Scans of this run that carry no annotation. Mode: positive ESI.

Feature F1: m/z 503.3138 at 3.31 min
strong (>30%): 133.088 89.063
medium (5-30%): 103.040 177.114 172.099 225.166 90.070 195.100 151.113 408.046 372.827 447.689 129.073 131.093 202.892 217.120 179.086 325.112 345.918 147.106 347.373 119.071

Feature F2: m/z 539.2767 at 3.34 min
strong (>30%): 539.277
medium (5-30%): 481.270
weak (<5%): 482.273 116.073 523.268 483.275 481.362 493.122 172.103 197.135 335.896 433.223 344.029 353.013 118.100 240.155 437.245 200.144 311.131 227.143 308.981 251.071

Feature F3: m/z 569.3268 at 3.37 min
strong (>30%): 569.327
medium (5-30%): 156.015 285.027
weak (<5%): 287.023 286.029 157.018 108.047

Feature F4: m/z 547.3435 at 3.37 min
strong (>30%): 133.089 89.062
medium (5-30%): 103.041 177.115 156.015 117.090 134.093 307.003 322.974 110.075 285.030 147.101 286.032 131.069 158.008 265.108 235.118 359.002 235.158 377.008 416.171 130.017

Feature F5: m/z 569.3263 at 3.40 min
strong (>30%): 569.326 156.015 285.026
medium (5-30%): 287.024 108.047 286.029
weak (<5%): 157.018 92.052 288.028 130.020 158.011

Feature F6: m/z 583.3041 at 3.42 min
strong (>30%): 583.304
medium (5-30%): 525.297
weak (<5%): 526.298 156.014 141.025 580.989 481.299 172.100 563.273 391.302 438.943 186.112 120.085 525.398 361.085 422.765 337.121 403.171 498.957 569.959 345.165 484.347

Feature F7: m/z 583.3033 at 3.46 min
strong (>30%): 583.304
medium (5-30%): 186.114 337.105 156.017 475.229 526.292 419.044 129.102 525.297 101.062 292.937 530.070 339.230 567.307 393.424 454.877 342.865 496.190 183.157 463.896 479.498 362.942

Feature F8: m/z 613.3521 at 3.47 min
strong (>30%): 613.352
weak (<5%): 461.460 450.015 172.098 578.314 254.142 610.251 611.754 340.954 209.018 611.271 105.035 503.118 349.003 116.074 155.125 502.904 575.113 165.033 487.950 496.749 154.043

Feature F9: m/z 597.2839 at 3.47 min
strong (>30%): 597.285
medium (5-30%): 539.276 540.280 524.816 467.402 473.269
weak (<5%): 336.086 200.060 389.923 485.196 349.794 409.450 449.497 379.939 458.233 242.125 357.119 99.054 425.775 134.044 375.936 396.100

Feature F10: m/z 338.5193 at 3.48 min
strong (>30%): 110.073 244.168 120.083
medium (5-30%): 217.141 147.114 84.084 226.155 231.129 174.118 129.104 298.177 141.107 189.095 253.074 130.095 95.063 277.126 93.050 270.207 136.081 317.113 159.122

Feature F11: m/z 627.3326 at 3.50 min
strong (>30%): 627.331
medium (5-30%): 569.326 588.898
weak (<5%): 346.985 451.906 370.077 379.687 454.789 311.036 386.017 403.127 203.108 434.888 576.332 264.041 153.045 283.074 315.053 618.755 391.707 478.424 172.099

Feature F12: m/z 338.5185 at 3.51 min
strong (>30%): 110.073 84.084 244.167
medium (5-30%): 129.107 217.138 227.017 253.065 221.146 116.089 111.106 112.047 116.981 218.139 313.161 70.918 119.076 152.062 130.088 85.043 194.097 251.159 186.130

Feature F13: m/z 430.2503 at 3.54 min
strong (>30%): 216.127 159.068
medium (5-30%): 123.119 115.042 430.253 217.130 99.045 242.139 160.072 102.094
weak (<5%): 124.122 176.094 81.072 186.118 144.068 218.136 147.113

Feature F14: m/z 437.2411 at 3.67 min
strong (>30%): 437.241
medium (5-30%): 120.085 110.072 130.057 337.394 176.003 268.070 87.058 298.065 329.176 103.956 383.904 309.886 84.046 130.098 366.162 172.102 201.087 342.212 112.111 278.997 86.061

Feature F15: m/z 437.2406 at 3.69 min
strong (>30%): 437.242
medium (5-30%): 202.110 110.071 158.081 159.083 145.052 122.072 211.076 260.992 252.066 201.967 421.836 303.121 193.141 140.145 172.033 276.128 155.085 164.987 306.939 419.024 221.083

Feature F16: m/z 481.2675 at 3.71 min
strong (>30%): 481.269
medium (5-30%): 245.076 230.166 276.958 479.291 257.162 371.752 301.061 324.843 112.092 297.135 115.959 172.100 331.143 169.079 227.073 468.426 204.938 202.148 232.944 311.890 212.147

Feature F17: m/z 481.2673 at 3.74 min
strong (>30%): 481.267
medium (5-30%): 110.072 129.105 80.950 352.914 477.204 316.159 130.091 158.086 409.057 156.074 187.033 384.394 147.091 193.080 285.212 333.135 155.089 298.961 426.104 201.126 280.719

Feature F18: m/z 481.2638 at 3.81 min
strong (>30%): 481.269
medium (5-30%): 172.097 410.184 170.132 188.919 238.119 247.035 373.378 129.107 278.177 301.143 102.093 172.124 341.275 165.058 379.913 109.067 171.115 174.099 211.142 411.824 154.074

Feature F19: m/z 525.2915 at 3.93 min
strong (>30%): 525.292
medium (5-30%): 110.073 136.073 177.106 236.141 166.065 211.145 481.267 277.106 193.992 200.110 316.070 520.997 167.116 307.886 324.164 178.137 300.078 402.178 168.064 176.121 292.156

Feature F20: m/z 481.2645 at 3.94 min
strong (>30%): 481.265
medium (5-30%): 229.155 172.096 227.998 158.076 344.151 313.205 266.909 365.191 335.103 129.105 140.995 173.133 237.110 256.735 389.130 211.081 197.111 344.103 183.033 110.079 204.062

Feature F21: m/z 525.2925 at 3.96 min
strong (>30%): 525.294
medium (5-30%): 110.071 123.057 266.171 143.994 324.010 244.168 415.112 115.089 209.104 337.082 383.878 86.097 357.998 181.932 311.840 126.166 336.170 353.955 130.983 170.139 402.034

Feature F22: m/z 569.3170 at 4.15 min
strong (>30%): 569.316
medium (5-30%): 454.838 202.109 449.015 99.070 244.017 358.991 318.306 260.060 430.528 421.474 446.457 481.261 220.028 283.164 404.924 231.127 336.683 377.246 418.215 467.382 210.088

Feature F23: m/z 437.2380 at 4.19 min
strong (>30%): 437.238
medium (5-30%): 288.083 129.105 176.121 313.235 327.915 110.075 165.052 186.166 173.097 397.888 412.181 130.064 144.075 335.146 259.097 120.059 131.990 394.091 257.187 259.981 341.211

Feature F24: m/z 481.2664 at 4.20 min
strong (>30%): 481.264
medium (5-30%): 101.119 111.075 313.837 95.064 115.051 107.065 269.062 354.988 366.853 170.056 417.217 478.784 388.950 92.063 350.080 192.947 211.147 129.104 216.118 218.072 262.104

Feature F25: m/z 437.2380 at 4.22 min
strong (>30%): 437.241 120.084
medium (5-30%): 172.098 129.105 110.070 136.079 198.061 206.940 379.091 241.912 187.100 219.109 113.041 258.135 196.055 242.930 123.084 277.062 84.083 358.954 143.096 266.940

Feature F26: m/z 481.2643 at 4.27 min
strong (>30%): 481.264
medium (5-30%): 172.100 98.062 84.961 400.043 412.124 465.313 176.099 323.134 433.188 441.118 110.078 163.091 347.062 132.102 230.107 250.102 364.097 239.017 275.061 397.693 424.749

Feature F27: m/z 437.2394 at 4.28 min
strong (>30%): 437.237
medium (5-30%): 235.069 172.097 128.003 129.100 275.130 123.086 261.084 411.252 371.220 179.093 146.998 244.096 244.920 376.459 410.813 414.221 269.120 370.126 329.197 243.150 248.119

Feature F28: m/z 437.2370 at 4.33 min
strong (>30%): 437.236
medium (5-30%): 254.147 172.097 371.702 404.843 197.127 136.074 310.103 120.078 392.827 84.084 193.074 435.215 354.904 404.071 125.109 166.095 310.208 320.035 357.192 314.843 329.196

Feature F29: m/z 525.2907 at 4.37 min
strong (>30%): 525.292
medium (5-30%): 197.127 338.289 467.974 221.110 126.062 159.082 174.055 380.171 153.035 84.082 225.110 356.039 413.160 202.112 366.048 177.028 120.080 199.136 325.233 158.090 263.982

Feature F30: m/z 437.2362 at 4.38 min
strong (>30%): 437.239
medium (5-30%): 428.339 416.285 301.921 408.278 167.095 254.011 255.915 183.086 342.720 197.060 301.100 155.004 170.099 198.074 284.915 111.086 112.080 363.982 239.859 337.196 199.105

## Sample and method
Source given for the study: environmental samples
MS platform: maXis
Preparation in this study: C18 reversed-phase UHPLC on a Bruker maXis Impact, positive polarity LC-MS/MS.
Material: bacterial isolate
Setting: cave
Study: Cave Bacteria Metabolic Profiling
